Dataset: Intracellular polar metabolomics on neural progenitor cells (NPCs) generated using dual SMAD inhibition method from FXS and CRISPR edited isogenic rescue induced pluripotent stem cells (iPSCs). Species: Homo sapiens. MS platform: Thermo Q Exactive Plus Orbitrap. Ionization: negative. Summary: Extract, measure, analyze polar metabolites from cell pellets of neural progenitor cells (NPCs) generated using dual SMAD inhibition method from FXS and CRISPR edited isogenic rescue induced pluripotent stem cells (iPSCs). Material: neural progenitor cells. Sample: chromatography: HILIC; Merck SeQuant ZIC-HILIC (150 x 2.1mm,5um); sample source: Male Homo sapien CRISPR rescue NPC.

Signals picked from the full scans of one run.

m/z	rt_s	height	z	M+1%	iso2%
221.012	484	1.2e5	-	-	-
163.049	484	1.1e5	-	-	-
190.035	484	1.1e5	-	-	-
280.979	484	9.2e4	-	-	-
180.033	484	8.5e4	-	-	-
197.092	484	8.3e4	-	-	-
206.030	484	6.6e4	-	-	-
232.028	484	6.4e4	-	-	-
141.018	485	3.8e5	-	-	-
112.050	485	3.5e5	-	-	-
173.045	485	3.3e5	-	-	-
148.014	485	1.1e5	-	-	-
134.052	485	1.1e5	-	-	-
154.050	485	8.6e4	-	-	-
158.045	487	4.9e5	-	-	-
176.055	487	4.8e5	-	-	-
335.095	487	1.3e5	-	-	-
318.076	487	1.2e5	-	-	-
239.064	487	9.1e4	-	-	-
221.154	487	7.7e4	-	-	-
367.082	487	7.4e4	-	-	-
164.071	487	7.0e4	-	-	-
378.994	487	1.5e5	1	17	11
165.010	488	2.7e5	-	-	-
145.054	488	2.3e5	-	-	-
346.056	488	2.2e5	1	11	-
203.020	488	1.5e5	-	-	-
242.991	488	9.8e4	-	-	-
103.998	488	9.6e4	-	-	-
281.978	488	7.1e4	-	-	-
385.092	488	6.9e4	-	-	-
397.005	489	3.2e5	1	16	14
321.024	489	9.5e4	-	-	-
481.165	490	2.0e5	-	-	-
94.982	490	1.8e5	-	-	-
457.168	490	1.7e5	1	20	-
126.018	490	1.6e5	-	-	-
276.064	490	1.5e5	-	-	-
231.099	490	1.1e5	-	-	-
100.984	490	8.3e4	-	-	-
